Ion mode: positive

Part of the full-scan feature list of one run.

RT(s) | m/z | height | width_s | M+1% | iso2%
14 | 186.972 | 8.3e1 | 8 | - | -
25 | 142.996 | 3.3e1 | 11 | - | -
28 | 186.975 | 9.3e1 | 18 | - | -
30 | 114.962 | 3.2e1 | 22 | - | -
39 | 142.992 | 4.3e1 | 14 | - | -
39 | 100.512 | 3.4e1 | 13 | - | -
40 | 297.091 | 3.4e1 | 10 | - | -
42 | 105.965 | 3.9e1 | 7 | - | -
43 | 110.010 | 2.6e2 | 4 | - | -
47 | 544.741 | 2.9e2 | 5 | - | -
49 | 381.084 | 7.3e2 | 3 | - | -
49 | 543.141 | 6.9e2 | 3 | 22 | -
49 | 104.106 | 4.4e2 | 4 | - | -
49 | 133.062 | 2.4e2 | 3 | - | -
49 | 105.113 | 4.9e1 | 3 | - | -
50 | 184.077 | 1.4e2 | 3 | - | -
50 | 335.083 | 4.2e1 | 3 | - | -
51 | 130.051 | 2.9e2 | 3 | - | -
51 | 258.114 | 1.8e2 | 5 | - | -
52 | 297.085 | 3.5e1 | 7 | - | -
53 | 281.057 | 3.1e1 | 9 | - | -
55 | 705.199 | 5.9e2 | 4 | - | -
55 | 867.256 | 1.8e2 | 3 | - | -
56 | 325.117 | 7.6e2 | 4 | 12 | -
56 | 127.040 | 2.9e2 | 7 | - | -
56 | 343.130 | 2.9e2 | 6 | - | -
56 | 163.063 | 2.7e2 | 4 | - | -
56 | 145.052 | 2.0e2 | 4 | 5 | -
56 | 738.163 | 1.8e2 | 4 | 42 | -
56 | 884.767 | 1.4e2 | 3 | 107 | -
56 | 360.156 | 9.5e1 | 5 | - | -
56 | 1056.319 | 7.5e1 | 6 | - | -
56 | 900.214 | 5.9e1 | 4 | - | -
56 | 777.125 | 3.2e1 | 7 | - | -
57 | 381.083 | 9.7e2 | 6 | - | -
57 | 542.142 | 3.6e2 | 4 | 44 | -
57 | 543.141 | 3.0e2 | 5 | - | -
57 | 713.204 | 3.0e2 | 4 | 64 | -
57 | 790.119 | 2.4e2 | 4 | 31 | 59
57 | 741.174 | 1.8e2 | 4 | - | -
57 | 383.086 | 1.5e2 | 5 | - | -
57 | 371.083 | 1.3e2 | 6 | 25 | -
57 | 794.222 | 9.8e1 | 6 | - | -
57 | 396.045 | 9.5e1 | 7 | 18 | -
57 | 776.111 | 8.3e1 | 4 | - | -
57 | 576.113 | 6.8e1 | 4 | - | -
57 | 276.000 | 5.3e1 | 12 | - | -
57 | 475.183 | 3.1e1 | 6 | - | -
58 | 579.117 | 4.9e1 | 5 | - | -
58 | 291.054 | 3.8e1 | 4 | - | -
58 | 392.049 | 3.8e1 | 6 | - | -
59 | 445.056 | 1.5e2 | 10 | - | -
59 | 200.025 | 4.9e1 | 10 | - | -
59 | 362.083 | 4.7e1 | 9 | - | -
63 | 448.002 | 4.3e1 | 8 | - | -
67 | 139.992 | 4.4e1 | 43 | - | -
69 | 142.996 | 3.7e1 | 15 | - | -
74 | 140.998 | 8.1e1 | 90 | - | -
75 | 141.962 | 5.3e1 | 34 | - | -
77 | 184.989 | 1.1e2 | 75 | - | -
78 | 158.965 | 4.1e1 | 18 | - | -
80 | 449.993 | 1.2e2 | 7 | - | -
80 | 124.040 | 1.1e2 | 3 | - | -
82 | 154.970 | 3.4e1 | 17 | - | -
86 | 157.978 | 1.8e2 | 6 | - | -
86 | 159.974 | 9.2e1 | 4 | - | -
86 | 173.966 | 4.9e1 | 4 | - | -
86 | 214.993 | 3.4e1 | 4 | - | -
87 | 199.003 | 5.5e1 | 5 | - | -
87 | 172.981 | 3.1e1 | 7 | - | -
89 | 358.109 | 9.6e1 | 7 | - | -
90 | 493.981 | 2.7e2 | 5 | - | -
90 | 196.049 | 1.3e2 | 6 | - | -
90 | 178.038 | 7.8e1 | 5 | - | -
90 | 411.014 | 5.6e1 | 5 | - | -
90 | 146.065 | 5.0e1 | 4 | - | -
91 | 495.985 | 9.3e1 | 7 | 32 | -
91 | 600.048 | 7.1e1 | 5 | - | -
92 | 209.002 | 3.3e1 | 4 | - | -
96 | 139.990 | 4.2e1 | 37 | - | -
97 | 186.974 | 7.8e1 | 14 | - | -
98 | 142.996 | 4.1e1 | 16 | - | -
102 | 141.962 | 5.2e1 | 30 | - | -
103 | 186.962 | 4.8e1 | 5 | - | -
104 | 143.962 | 2.6e2 | 105 | - | -
104 | 114.962 | 3.2e1 | 11 | - | -
105 | 145.957 | 1.3e2 | 81 | - | -
105 | 101.967 | 7.6e1 | 88 | - | -
106 | 142.993 | 3.8e1 | 55 | - | -
110 | 154.970 | 3.5e1 | 77 | - | -
112 | 165.057 | 3.1e1 | 5 | - | -
115 | 209.131 | 1.8e2 | 5 | - | -
116 | 132.104 | 7.0e1 | 3 | - | -
118 | 509.999 | 5.9e1 | 4 | - | -
120 | 386.186 | 4.0e2 | 5 | 25 | 5
120 | 402.183 | 4.4e1 | 6 | - | -
122 | 522.208 | 6.8e2 | 7 | 28 | 10
128 | 139.991 | 3.6e1 | 56 | - | -
128 | 138.981 | 3.2e1 | 23 | - | -
129 | 140.954 | 3.2e1 | 30 | - | -
